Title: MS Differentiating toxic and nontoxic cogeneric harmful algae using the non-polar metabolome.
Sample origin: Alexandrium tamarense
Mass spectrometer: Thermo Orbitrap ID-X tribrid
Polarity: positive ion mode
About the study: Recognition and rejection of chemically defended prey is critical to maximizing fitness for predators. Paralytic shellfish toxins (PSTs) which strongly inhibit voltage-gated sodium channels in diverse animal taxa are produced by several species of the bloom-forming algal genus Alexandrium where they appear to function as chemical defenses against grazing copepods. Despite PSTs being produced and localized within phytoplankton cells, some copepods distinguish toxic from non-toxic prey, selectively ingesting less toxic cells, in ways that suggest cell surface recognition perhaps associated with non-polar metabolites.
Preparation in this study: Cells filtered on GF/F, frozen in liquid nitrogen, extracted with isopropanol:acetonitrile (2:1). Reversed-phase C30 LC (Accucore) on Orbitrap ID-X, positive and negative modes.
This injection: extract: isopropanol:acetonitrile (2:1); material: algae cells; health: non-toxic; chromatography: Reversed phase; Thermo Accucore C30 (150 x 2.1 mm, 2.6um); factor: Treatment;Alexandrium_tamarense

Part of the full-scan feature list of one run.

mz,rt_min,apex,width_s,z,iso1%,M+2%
223.989,0.73,3.8e6,3,1,4,25
151.035,0.74,5.5e6,3,1,6,18
170.066,0.74,4.5e6,3,1,7,16
192.159,0.74,5.2e6,4,1,10,-
347.145,0.75,5.0e6,4,1,16,-
285.145,0.76,7.5e6,5,1,14,-
194.060,0.76,6.7e6,6,1,11,14
696.438,0.76,3.8e6,4,1,34,8
227.057,0.77,1.1e7,2,1,11,50
564.359,0.77,9.5e6,4,1,26,4
311.108,0.77,7.3e6,2,1,6,38
608.385,0.77,7.1e6,4,1,26,6
652.411,0.77,5.2e6,4,1,37,6
341.037,0.77,4.5e6,2,1,4,59
237.085,0.78,4.4e7,4,1,12,13
388.254,0.78,1.4e7,4,1,18,2
476.307,0.78,1.3e7,4,1,24,-
432.280,0.78,1.3e7,4,1,18,-
344.228,0.78,1.1e7,3,1,16,1
520.333,0.78,1.1e7,4,1,25,2
351.066,0.78,8.5e6,3,1,5,26
327.201,0.78,5.8e6,3,1,13,-
283.175,0.78,4.7e6,3,1,10,-
754.480,0.78,3.4e6,3,1,41,-
402.270,0.79,5.9e7,3,1,19,2
358.244,0.79,5.3e7,3,1,16,2
446.296,0.79,3.8e7,3,1,22,2
490.322,0.79,3.1e7,3,1,22,2
534.348,0.79,2.4e7,3,1,25,3
578.375,0.79,1.9e7,3,1,29,4
622.401,0.79,1.3e7,3,1,29,5
314.217,0.79,1.2e7,3,-,-,-
453.344,0.79,1.1e7,3,1,23,2
666.427,0.79,8.9e6,3,1,30,5
341.217,0.79,5.6e6,3,1,19,-
710.453,0.79,4.8e6,3,1,40,9
297.191,0.79,4.7e6,3,1,13,-
679.512,0.80,2.4e7,4,1,38,7
284.161,0.86,3.2e6,3,1,15,-
432.224,0.87,3.3e6,4,1,24,2
576.338,0.97,8.1e6,3,1,32,4
588.374,0.98,3.2e6,4,1,30,5
477.380,1.08,4.4e6,3,1,30,4
463.364,1.08,3.7e6,4,1,29,4
288.290,1.13,3.2e7,4,1,19,2
460.269,1.14,6.0e7,4,1,29,4
415.212,1.14,1.4e7,4,1,23,3
432.238,1.14,6.4e6,4,1,26,3
502.316,1.14,4.5e6,4,1,28,11
690.370,1.23,6.6e6,3,1,38,8
372.274,1.23,3.9e6,3,1,22,-
800.604,1.26,6.2e6,2,1,56,13
697.341,1.32,3.6e6,3,1,36,7
692.385,1.33,2.5e7,3,1,36,8
492.353,1.41,4.0e6,3,1,26,3
528.317,1.44,2.4e7,3,1,29,4
533.272,1.44,7.4e6,3,1,30,5
556.348,1.44,4.3e6,3,1,32,5
349.237,1.44,3.4e6,3,1,21,-
462.343,1.45,1.7e7,3,1,27,3
316.321,1.52,9.8e6,3,1,21,2
530.332,1.55,1.5e7,3,1,30,4
535.288,1.55,4.3e6,3,1,29,4
512.358,1.55,3.2e6,3,1,31,5
462.343,1.57,1.3e8,3,1,28,3
400.306,1.58,3.9e6,3,1,22,3
562.374,1.63,1.6e8,3,1,36,7
584.356,1.63,3.3e6,3,1,36,4
386.290,1.64,1.4e7,3,1,22,-
428.337,1.64,3.9e6,3,1,25,-
500.371,1.65,1.0e7,3,1,25,3
399.251,1.66,3.0e7,3,1,18,1
486.355,1.66,1.3e7,3,1,25,3
444.308,1.66,6.5e6,3,1,20,3
752.516,1.67,6.8e6,3,1,40,10
796.542,1.67,5.0e6,3,1,45,10
708.489,1.68,7.7e6,3,1,37,9
476.358,1.68,3.3e6,3,1,31,-
664.463,1.69,7.7e6,3,1,39,7
620.437,1.70,7.5e6,3,1,37,6
576.410,1.70,5.8e6,3,1,32,6
1123.740,1.71,2.1e7,3,1,72,26
1145.722,1.71,5.6e6,3,1,67,25
562.374,1.72,8.8e8,3,1,35,8
532.384,1.72,3.6e6,3,1,34,-
332.331,1.72,3.5e6,3,1,35,-
572.437,1.72,3.2e6,3,1,31,-
484.384,1.73,8.9e6,3,1,24,-
584.356,1.73,8.7e6,5,1,38,7
528.411,1.73,5.7e6,3,1,31,-
396.332,1.75,1.5e7,3,1,22,-
440.358,1.75,1.2e7,3,1,23,3
325.358,1.76,1.5e7,3,1,26,3
352.306,1.76,7.5e6,3,1,22,-
335.279,1.76,7.2e6,3,1,23,-
380.337,1.76,6.5e6,3,1,19,-
424.363,1.76,4.5e6,3,1,25,-
576.389,1.77,4.5e7,3,1,36,7
564.390,1.84,3.6e6,4,1,36,7
520.384,1.86,6.7e6,3,1,31,5
490.374,1.90,7.4e7,3,1,29,4
641.188,1.90,4.2e6,3,1,43,14
607.183,1.94,5.6e6,4,1,41,14
391.263,1.94,4.1e6,3,1,25,5
414.321,1.97,7.0e6,3,1,25,3
456.368,1.97,3.5e6,2,1,31,-
628.463,1.99,3.4e6,3,1,32,-
512.356,2.01,8.0e6,3,1,26,-
584.437,2.01,5.5e6,3,1,32,4
490.374,2.02,4.2e8,4,1,29,5
979.741,2.02,3.9e6,2,1,50,17
553.331,2.04,5.1e7,3,1,43,8
631.363,2.04,2.8e7,3,1,42,10
613.352,2.04,1.1e7,4,1,43,11
540.411,2.04,6.7e6,3,1,26,5
963.567,2.04,6.5e6,3,2,118,-
648.891,2.04,5.5e6,3,1,15,-
1278.745,2.04,5.1e6,3,1,94,40
504.389,2.04,2.4e7,3,1,31,5
574.395,2.04,4.0e6,7,1,34,5
648.390,2.05,2.2e7,4,1,41,7
496.384,2.05,1.1e7,3,1,24,-
360.363,2.05,7.3e6,3,1,26,3
688.521,2.05,3.8e6,3,1,33,-
353.389,2.06,5.8e6,3,1,30,-
644.494,2.06,3.8e6,3,1,35,7
452.358,2.07,5.6e6,3,1,31,-
600.468,2.08,5.5e6,3,1,28,6
391.263,2.08,3.3e6,3,1,27,-
556.442,2.09,5.7e6,3,1,35,6
512.416,2.10,7.2e6,3,1,28,3
285.290,2.10,3.3e6,3,1,18,-
746.520,2.11,5.8e6,3,1,48,13
701.246,2.11,5.2e6,3,1,45,13
641.188,2.11,5.2e6,3,1,42,12
408.332,2.11,4.0e6,3,1,24,-
468.389,2.12,6.9e6,3,1,29,3
424.363,2.13,6.4e6,3,1,20,-
380.337,2.14,3.5e6,3,1,22,-
856.557,2.15,6.1e6,4,1,53,16
640.442,2.16,8.8e6,3,1,41,8
648.390,2.16,4.6e7,3,1,46,11
553.331,2.16,4.3e7,3,1,40,8
676.421,2.16,3.7e7,4,1,46,10
613.352,2.16,2.5e7,3,1,42,10
631.363,2.16,1.1e7,3,1,39,9
653.345,2.16,1.1e7,3,1,44,35
718.468,2.16,9.2e6,4,1,51,12
732.484,2.16,6.5e6,3,1,47,12
744.505,2.16,4.9e6,4,1,50,10
1278.745,2.16,4.3e6,3,1,81,34
854.493,2.17,2.0e7,3,1,44,13
654.332,2.18,9.2e6,3,1,41,6
682.363,2.18,5.4e6,3,1,44,8
724.410,2.18,4.3e6,3,1,38,10
738.426,2.18,3.3e6,3,1,34,8
656.452,2.19,3.9e6,3,1,47,11
702.536,2.19,3.4e6,3,1,31,7
980.558,2.20,3.7e6,5,1,63,20
658.510,2.20,3.7e6,3,1,36,5
614.484,2.21,4.1e6,3,1,31,-
516.389,2.21,3.5e6,3,1,33,-
642.437,2.22,5.6e7,3,1,43,9
570.458,2.22,5.1e6,3,1,27,-
526.431,2.24,5.2e6,3,1,27,5
774.552,2.25,8.1e6,3,1,54,14
482.405,2.25,6.2e6,3,1,27,-
772.521,2.25,5.8e6,3,1,49,11
794.503,2.25,3.4e6,2,1,41,12
868.557,2.26,3.7e6,3,1,55,-
884.588,2.27,2.0e7,3,1,58,18
438.379,2.27,5.0e6,3,1,25,-
892.555,2.27,3.5e6,3,1,59,20
870.572,2.27,7.4e7,3,1,56,16
388.394,2.27,9.7e6,3,1,33,4
381.420,2.27,3.5e6,3,1,28,-
394.353,2.28,4.0e6,3,1,26,-
716.552,2.30,3.4e6,3,1,35,9
818.505,2.30,3.3e6,4,1,54,12
772.536,2.31,6.8e6,3,1,49,16
518.405,2.32,2.6e7,3,1,28,4
805.450,2.32,4.6e6,3,1,48,9
672.526,2.32,4.2e6,3,1,31,8
628.500,2.33,5.6e6,3,1,28,5
427.303,2.33,4.1e6,3,1,25,-
838.547,2.33,3.3e6,3,1,51,16
405.213,2.34,8.0e6,19,1,25,4
584.473,2.35,6.8e6,3,1,30,6
313.321,2.36,9.2e6,3,1,18,-
924.656,2.37,1.1e7,3,1,60,19
540.447,2.37,7.3e6,3,1,29,-
910.640,2.37,3.7e6,4,1,60,18
896.625,2.38,1.8e7,3,1,58,-
381.420,2.38,1.8e7,3,1,27,3
901.580,2.38,1.7e7,4,1,55,18
912.619,2.38,1.7e7,3,1,57,18
496.421,2.38,7.0e6,3,1,26,-
896.589,2.39,5.1e6,3,1,54,-
452.395,2.39,4.0e6,3,1,31,-
898.604,2.40,1.5e8,3,1,58,18
457.350,2.40,4.8e6,3,1,24,-
691.529,2.41,2.7e7,3,1,44,10
709.540,2.41,1.7e7,3,1,40,9
686.574,2.41,1.1e7,3,1,43,7
704.585,2.41,1.0e7,3,1,40,8
690.533,2.41,6.9e6,3,-,-,-
353.266,2.41,5.4e6,3,1,20,-
920.586,2.41,4.7e6,3,1,61,16
832.594,2.41,4.2e6,3,1,60,12
708.543,2.41,4.2e6,3,-,-,-
815.527,2.41,3.4e6,3,1,45,10
713.511,2.42,4.8e6,4,1,43,12
413.324,2.42,3.9e6,3,1,23,-
408.368,2.42,3.3e6,3,1,19,-
800.552,2.43,2.0e7,3,1,55,13
822.534,2.43,1.3e7,3,1,44,11
583.415,2.43,6.7e6,3,1,42,8
408.308,2.43,3.7e6,5,1,26,-
932.601,2.45,4.7e6,3,1,51,26
937.557,2.46,4.8e6,3,1,53,26
642.515,2.46,3.6e6,3,1,35,6
598.489,2.48,4.1e6,3,1,38,5
554.463,2.50,4.7e6,3,1,33,5
904.594,2.50,3.6e6,9,1,60,18
764.487,2.50,5.1e6,3,1,41,30
788.567,2.51,3.5e6,8,-,-,-
510.436,2.52,4.8e6,3,1,33,6
431.384,2.52,3.6e6,7,1,26,-
939.572,2.55,5.7e6,3,1,58,30
466.410,2.55,4.7e6,3,1,28,-
764.510,2.55,4.0e6,4,1,52,14
583.415,2.59,6.4e6,7,1,47,11
926.636,2.59,5.1e6,3,1,59,19
888.599,2.59,4.3e6,9,-,-,-
946.552,2.60,1.2e8,3,1,56,-
951.507,2.60,1.5e7,3,1,54,-
409.452,2.60,1.2e7,4,1,29,5
949.561,2.60,5.0e6,3,1,16,-
776.462,2.60,3.7e6,4,1,43,12
428.457,2.62,1.1e7,3,1,30,-
442.473,2.62,5.0e6,3,1,31,-
341.353,2.63,1.0e8,3,1,22,2
681.698,2.63,1.9e7,2,1,46,10
731.630,2.63,5.4e6,3,1,45,9
843.558,2.63,3.5e6,4,1,59,17
992.682,2.63,3.3e6,3,1,63,18
948.569,2.67,5.1e8,4,1,58,19
1879.102,2.67,1.7e7,4,1,118,67
728.510,2.67,6.1e6,4,1,46,11
953.523,2.69,3.6e7,6,1,53,18
976.599,2.69,3.8e6,6,-,-,-
778.477,2.70,6.6e6,4,1,36,10
368.425,2.70,3.3e6,4,1,21,-
628.478,2.71,3.7e6,4,1,43,12
978.666,2.72,4.4e7,3,1,64,22
792.541,2.72,1.0e7,4,1,56,17
583.415,2.72,6.3e6,4,1,41,9
371.316,2.73,1.4e7,9,1,23,3
391.284,2.73,1.3e7,4,1,29,4
730.526,2.73,8.7e6,3,1,44,11
832.573,2.73,8.0e6,3,1,58,16
413.266,2.73,3.6e6,3,1,26,-
436.342,2.73,3.2e6,3,1,25,-
792.518,2.74,1.1e7,3,1,49,35
638.337,2.74,9.0e6,3,1,35,6
747.592,2.74,8.7e6,2,1,47,9
742.637,2.74,5.5e6,2,1,46,-
381.298,2.74,5.1e6,2,1,17,-
760.647,2.74,4.8e6,2,1,45,-
765.603,2.74,4.6e6,2,1,55,-
643.293,2.74,3.6e6,2,1,29,-
772.500,2.75,6.0e6,3,1,41,11
832.593,2.77,1.4e7,6,1,49,17
784.500,2.78,7.3e8,4,1,50,14
1550.966,2.78,3.6e7,3,1,101,50
605.420,2.78,7.9e6,3,1,36,9
974.584,2.79,1.6e7,4,1,57,-
331.227,2.79,5.0e6,4,1,28,-
789.454,2.80,5.1e7,6,1,51,13
816.599,2.80,1.8e7,7,1,62,15
814.583,2.80,1.1e7,4,1,46,-
812.531,2.81,2.0e7,4,1,52,13
756.541,2.81,7.4e6,3,1,53,14
1555.921,2.81,6.7e6,5,1,103,67
834.588,2.82,9.7e6,3,1,57,14
806.557,2.82,5.2e6,3,1,56,13
874.640,2.84,3.6e6,3,1,58,-
818.556,2.85,5.5e7,3,1,54,16
774.516,2.85,6.0e6,3,1,44,17
750.552,2.86,3.6e6,4,1,47,18
786.515,2.87,7.7e8,4,1,50,14
976.599,2.87,1.9e8,4,1,57,20
1554.997,2.87,3.3e7,4,1,103,53
1745.081,2.87,1.6e7,4,1,93,56
1559.952,2.87,1.1e7,5,-,-,-
607.436,2.87,8.8e6,4,1,43,12
333.242,2.87,4.8e6,4,1,27,-
718.526,2.88,5.2e6,4,1,54,12
1560.956,2.90,1.0e7,5,1,62,-
791.470,2.91,3.5e7,6,1,48,14
814.547,2.91,1.9e7,6,1,52,-
437.483,2.91,5.3e6,4,1,37,6
981.554,2.92,4.0e6,7,1,58,19
860.603,2.93,1.6e7,4,1,62,16
820.572,2.94,6.5e7,3,1,56,17
952.599,2.94,4.0e6,3,1,60,16
854.635,2.94,3.5e6,3,1,58,18
369.384,2.96,5.4e7,6,1,25,3
456.489,2.96,1.4e7,4,1,35,4
737.761,2.96,1.2e7,3,1,51,12
470.504,2.96,7.7e6,4,1,29,4
716.567,2.97,2.8e7,3,1,44,9
836.604,2.98,1.3e7,3,1,55,17
788.531,2.98,5.8e6,4,1,48,12
812.531,3.01,2.0e8,3,1,49,14
817.486,3.01,2.0e7,4,1,50,15
840.562,3.01,1.7e7,4,1,54,15
816.598,3.01,1.0e7,4,1,55,13
770.557,3.01,8.6e6,3,1,46,14
752.568,3.01,8.4e6,3,1,47,10
1607.028,3.01,4.7e6,2,1,100,51
856.524,3.02,1.9e7,4,1,48,12
801.553,3.02,4.0e6,3,1,42,14
956.555,3.03,2.0e7,4,1,57,17
886.619,3.06,6.1e8,3,1,61,20
802.583,3.06,5.4e6,4,1,56,18
846.588,3.08,5.3e7,4,1,58,18
758.557,3.08,6.6e6,4,1,51,14
788.531,3.09,6.0e6,4,1,50,-
1066.652,3.09,4.4e6,4,1,63,21
724.534,3.10,5.0e6,4,1,39,12
702.552,3.11,1.3e8,4,1,46,11
746.557,3.12,1.2e7,4,1,51,10
786.588,3.13,5.4e8,4,1,53,15
814.546,3.13,1.8e8,3,1,51,15
819.502,3.13,3.3e7,3,1,51,14
842.578,3.13,8.2e6,3,1,44,14
1611.059,3.13,4.1e6,3,1,123,68
822.588,3.16,7.4e7,4,1,54,16
832.524,3.16,3.5e6,4,1,63,13
838.546,3.17,3.4e6,4,1,57,18
622.447,3.18,9.7e7,3,1,43,9
782.509,3.18,3.2e7,4,1,41,9
722.557,3.18,2.0e7,3,1,46,11
650.478,3.18,1.2e7,3,1,46,9
627.402,3.18,8.2e6,4,1,43,10
906.538,3.18,6.8e6,3,1,55,16
888.635,3.18,4.3e6,3,1,58,21
790.547,3.20,4.3e7,4,1,48,13
795.502,3.20,9.7e6,3,1,45,10
818.578,3.20,3.4e6,3,1,47,9
894.585,3.23,7.8e6,4,1,58,17
1016.637,3.23,3.8e6,4,1,53,-
872.604,3.25,1.6e9,4,1,60,20
1744.200,3.25,2.4e7,3,1,123,68
856.558,3.25,5.7e6,4,1,47,19
904.599,3.25,4.2e6,3,1,45,-
1644.168,3.28,1.5e7,3,1,118,69
368.389,3.29,1.2e7,4,1,28,-
1544.138,3.30,3.2e7,4,1,106,55
772.573,3.30,1.9e9,4,1,50,14
840.562,3.30,8.7e6,4,1,46,17
672.541,3.30,6.8e6,5,1,45,18
670.468,3.30,5.1e6,5,1,66,-
624.462,3.32,5.5e7,4,1,42,7
794.554,3.33,1.3e7,6,1,43,15
800.603,3.35,6.2e6,3,1,60,20
602.499,3.35,3.9e6,4,1,41,-
798.588,3.38,5.6e6,6,1,56,-
903.667,3.38,5.5e6,3,1,53,16
874.619,3.39,1.1e7,4,1,63,18
744.599,3.40,3.5e7,4,1,47,10
806.541,3.40,3.0e7,4,1,52,13
793.823,3.41,6.7e7,4,1,58,15
534.473,3.41,7.3e6,3,1,33,4
788.604,3.41,4.0e6,4,1,56,17
419.397,3.41,3.6e6,5,1,29,4
397.415,3.41,1.4e8,4,1,27,3
484.520,3.41,4.7e7,4,1,31,5
498.536,3.41,3.1e7,4,1,34,5
815.805,3.41,3.7e6,4,1,50,17
442.473,3.42,3.3e6,5,1,27,6
799.620,3.46,7.3e6,4,1,47,11
774.588,3.47,2.3e7,3,1,55,15
824.604,3.47,1.8e7,3,1,54,16
760.573,3.48,4.0e6,3,1,47,12
626.478,3.49,1.8e7,4,1,41,10
764.604,3.49,3.7e6,4,1,47,13
650.478,3.50,2.1e7,4,1,48,10
1585.068,3.50,4.5e6,4,1,127,63
678.509,3.50,3.5e6,4,1,42,12
1551.015,3.50,3.4e6,4,1,84,42
784.524,3.51,1.6e8,4,1,45,12
789.479,3.52,3.2e6,7,1,39,11
602.499,3.52,7.5e7,4,1,40,7
830.614,3.52,3.2e7,4,1,54,16
786.588,3.54,6.4e7,3,1,54,16
810.541,3.56,4.5e6,4,1,47,18
1094.683,3.58,4.6e6,4,1,61,23
814.619,3.59,1.3e9,4,1,55,16
